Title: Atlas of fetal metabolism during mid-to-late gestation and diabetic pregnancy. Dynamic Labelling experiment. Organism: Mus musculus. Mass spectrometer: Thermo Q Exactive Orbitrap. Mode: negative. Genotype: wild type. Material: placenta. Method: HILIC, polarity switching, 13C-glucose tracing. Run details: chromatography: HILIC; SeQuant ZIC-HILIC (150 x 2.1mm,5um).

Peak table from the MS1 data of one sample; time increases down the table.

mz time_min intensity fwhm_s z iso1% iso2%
412.031 7.82 2.5e5 16 - - -
188.055 7.87 5.1e6 16 1 16 15
306.076 7.87 8.4e5 19 1 10 4
231.061 7.87 6.4e5 16 - - -
161.044 7.87 5.5e5 16 1 8 8
74.023 7.87 4.2e5 16 - - -
539.148 7.87 4.0e5 13 - - -
144.065 7.87 3.5e5 16 - - -
170.045 7.87 2.9e5 16 - - -
214.048 7.93 1.2e7 16 1 6 1
94.979 7.93 2.2e6 83 - - -
383.083 7.93 5.9e5 16 1 24 -
307.114 7.93 3.3e5 13 1 13 -
139.006 7.93 2.9e5 42 - - -
243.061 7.93 2.6e5 16 - - -
146.045 7.98 3.3e7 19 - - -
128.034 7.98 8.1e6 19 1 18 6
147.048 7.98 6.5e6 19 - - -
148.051 7.98 5.4e6 19 - - -
102.055 7.98 4.7e6 16 - - -
103.058 7.98 1.3e6 19 - - -
149.055 7.98 1.2e6 19 1 3 4
315.080 7.98 9.6e5 16 - - -
261.072 7.98 8.2e5 16 1 12 -
168.027 7.98 7.7e5 19 1 20 16
316.083 7.98 3.7e5 16 - - -
317.087 7.98 3.5e5 16 - - -
150.058 7.98 3.1e5 16 1 18 -
348.022 7.98 2.8e5 12 - - -
488.161 7.98 2.7e5 19 1 30 23
131.044 7.98 2.7e5 19 - - -
337.062 7.98 2.4e5 16 - - -
110.984 8.03 1.6e6 16 - - -
267.072 8.03 5.9e5 19 1 10 -
188.961 8.03 5.6e5 16 - - -
280.020 8.03 4.5e5 13 1 19 21
266.939 8.03 4.5e5 16 - - -
131.081 8.08 1.3e6 13 1 8 5
129.018 8.08 1.1e6 16 - - -
78.958 8.08 1.1e6 19 - - -
174.087 8.08 4.7e5 13 1 15 -
87.007 8.14 9.3e5 38 - - -
194.905 8.14 7.6e5 13 - - -
116.927 8.14 7.0e5 13 - - -
135.039 8.14 4.1e5 10 1 15 -
301.065 8.14 2.8e5 10 - - -
174.040 8.19 1.8e7 16 1 8 1
132.029 8.19 1.4e7 19 - - -
133.032 8.19 2.7e6 19 - - -
96.968 8.19 2.2e6 19 - - -
134.036 8.19 1.7e6 16 - - -
88.039 8.19 1.5e6 19 - - -
182.058 8.19 1.4e6 19 1 5 -
115.002 8.19 1.0e6 16 1 13 -
114.018 8.19 9.6e5 16 1 9 3
134.046 8.19 6.9e5 19 1 5 9
244.058 8.19 4.0e5 19 1 6 -
156.029 8.19 3.7e5 16 - - -
160.060 8.19 3.3e5 16 - - -
130.050 8.24 2.0e6 16 1 6 -
334.125 8.24 1.4e6 12 1 12 -
287.049 8.24 5.9e5 16 - - -
154.011 8.24 5.1e5 19 - - -
273.037 8.34 6.5e6 19 1 7 2
191.019 8.34 1.5e6 38 1 7 -
300.048 8.34 9.1e5 16 1 9 -
209.029 8.34 3.4e5 32 1 7 -
171.005 8.45 1.9e6 16 1 7 3
174.015 8.45 2.9e5 16 - - -
280.103 8.45 2.4e5 13 - - -
487.099 8.51 2.5e6 16 1 15 3
428.025 8.51 2.4e6 16 1 12 3
112.039 8.51 1.3e6 16 1 12 6
298.023 8.51 9.8e5 26 1 9 4
274.104 8.51 7.0e5 13 1 22 14
229.011 8.51 6.6e5 13 - - -
190.017 8.51 5.7e5 16 - - -
558.062 8.51 4.4e5 16 1 18 -
509.080 8.51 4.3e5 13 1 17 -
115.049 8.51 3.9e5 16 - - -
172.957 8.51 3.4e5 23 - - -
316.033 8.51 2.6e5 26 1 9 -
135.029 8.56 7.1e5 16 - - -
429.057 8.56 3.8e5 13 1 13 -
203.066 8.56 2.5e5 13 - - -
323.028 8.62 2.0e6 13 1 12 4
129.018 8.62 1.4e6 35 1 9 6
258.038 8.62 3.6e5 16 - - -
328.980 8.62 3.2e5 16 - - -
251.003 8.62 2.7e5 16 - - -
147.029 8.67 2.9e6 16 1 11 7
117.018 8.67 1.0e6 13 - - -
168.989 8.67 9.8e5 16 1 10 -
210.027 8.67 8.4e5 16 - - -
194.905 8.67 6.6e5 13 - - -
76.969 8.67 4.7e5 295 - - -
448.003 8.67 3.7e5 16 - - -
171.999 8.67 3.2e5 16 - - -
232.009 8.67 2.5e5 13 - - -
606.073 8.72 2.8e7 13 1 24 12
426.021 8.72 7.0e6 16 1 12 -
612.092 8.72 1.7e6 13 1 21 14
628.054 8.72 9.6e5 13 1 23 11
302.533 8.72 7.1e5 13 2 23 -
611.089 8.72 5.6e5 13 - - -
170.996 8.72 5.4e5 52 - - -
246.967 8.72 2.7e5 16 - - -
613.138 8.78 3.2e6 13 1 24 8
273.037 8.78 7.4e5 16 - - -
243.027 8.78 3.2e5 16 - - -
322.043 8.78 3.0e5 13 - - -
179.055 8.83 7.2e6 16 1 6 1
361.006 8.83 1.4e6 16 1 12 -
161.044 8.83 8.5e5 16 1 7 -
139.006 8.83 4.1e5 42 - - -
239.033 8.83 3.5e5 13 - - -
342.056 8.83 3.3e5 9 - - -
360.010 8.83 3.3e5 16 - - -
229.011 8.88 2.5e6 19 1 10 6
217.988 8.88 1.5e6 16 - - -
367.104 8.88 1.2e6 9 - - -
314.018 8.88 9.1e5 29 1 10 -
101.023 8.88 8.7e5 13 - - -
145.013 8.88 8.3e5 13 1 19 15
193.034 8.88 7.4e5 16 1 9 -
320.074 8.88 4.0e5 13 - - -
466.012 8.88 2.9e5 16 - - -
232.021 8.88 2.8e5 16 1 9 16
306.988 8.88 2.6e5 19 - - -
270.967 8.88 2.5e5 16 - - -
140.010 8.94 1.9e7 16 1 2 1
78.958 8.94 3.4e6 19 - - -
281.030 8.94 2.5e6 13 1 10 34
303.012 8.94 1.9e6 16 1 4 -
347.039 8.94 7.9e5 16 1 17 13
644.179 8.94 7.1e5 16 1 23 7
295.966 8.94 6.9e5 16 - - -
444.031 8.94 6.6e5 13 - - -
340.996 8.94 6.1e5 13 - - -
233.077 8.94 5.4e5 19 1 10 -
351.099 8.94 4.1e5 19 1 11 -
219.977 8.94 2.7e5 16 - - -
219.061 8.99 2.5e5 13 - - -
333.058 9.04 6.4e6 13 1 10 3
274.140 9.04 1.3e6 13 1 12 -
237.988 9.04 8.2e5 16 - - -
259.970 9.04 6.0e5 16 - - -
297.955 9.04 2.7e5 13 - - -
105.018 9.10 2.7e5 19 - - -
261.007 9.10 2.6e5 23 1 11 -
326.988 9.10 2.4e5 10 - - -
96.968 9.15 8.1e6 16 - - -
194.945 9.15 2.7e6 16 - - -
176.935 9.15 2.2e6 16 - - -
236.902 9.15 7.7e5 23 - - -
254.913 9.15 7.7e5 26 - - -
292.923 9.15 6.2e5 13 - - -
314.905 9.15 5.2e5 20 - - -
334.879 9.15 3.8e5 20 - - -
122.905 9.15 3.3e5 16 - - -
220.883 9.15 2.9e5 13 - - -
259.022 9.21 1.8e6 26 1 20 11
216.927 9.21 7.2e5 26 - - -
265.042 9.21 3.9e5 23 - - -
262.032 9.21 3.8e5 20 1 20 14
238.976 9.21 3.1e5 13 1 21 -
308.057 9.21 3.1e5 49 1 7 5
198.917 9.21 2.8e5 29 - - -
133.013 9.26 3.0e7 16 - - -
134.016 9.26 7.1e6 16 1 3 22
115.002 9.26 6.9e6 16 - - -
135.020 9.26 4.7e6 16 - - -
116.006 9.26 1.6e6 16 - - -
117.009 9.26 1.0e6 13 - - -
118.012 9.26 3.0e5 16 - - -
71.012 9.26 2.5e5 16 - - -
445.052 9.31 1.7e6 13 1 12 3
135.028 9.37 7.7e6 10 1 10 3
560.138 9.37 7.2e5 13 1 20 -
629.133 9.37 7.1e5 13 1 23 -
168.989 9.37 4.1e5 13 - - -
289.032 9.43 1.6e6 13 1 31 21
292.042 9.43 3.2e5 13 - - -
135.028 9.48 1.5e7 20 1 5 1
207.014 9.48 1.9e6 20 1 6 1
423.021 9.48 7.3e5 13 1 14 -
328.936 9.48 2.5e5 20 - - -
152.985 9.54 2.6e6 16 1 3 4
404.013 9.54 2.6e5 13 - - -
189.050 9.54 2.5e5 16 - - -
124.006 9.59 4.2e6 16 1 2 4
195.991 9.59 3.0e6 16 1 4 4
571.066 9.59 2.7e6 16 1 13 5
152.001 9.59 2.2e6 13 1 3 4
241.011 9.59 1.9e6 13 1 6 -
482.101 9.59 1.1e6 16 1 17 6
665.213 9.59 7.5e5 20 1 30 8
426.021 9.59 5.8e5 16 1 13 -
565.046 9.64 9.6e6 16 1 34 21
505.987 9.64 8.8e6 16 1 13 4
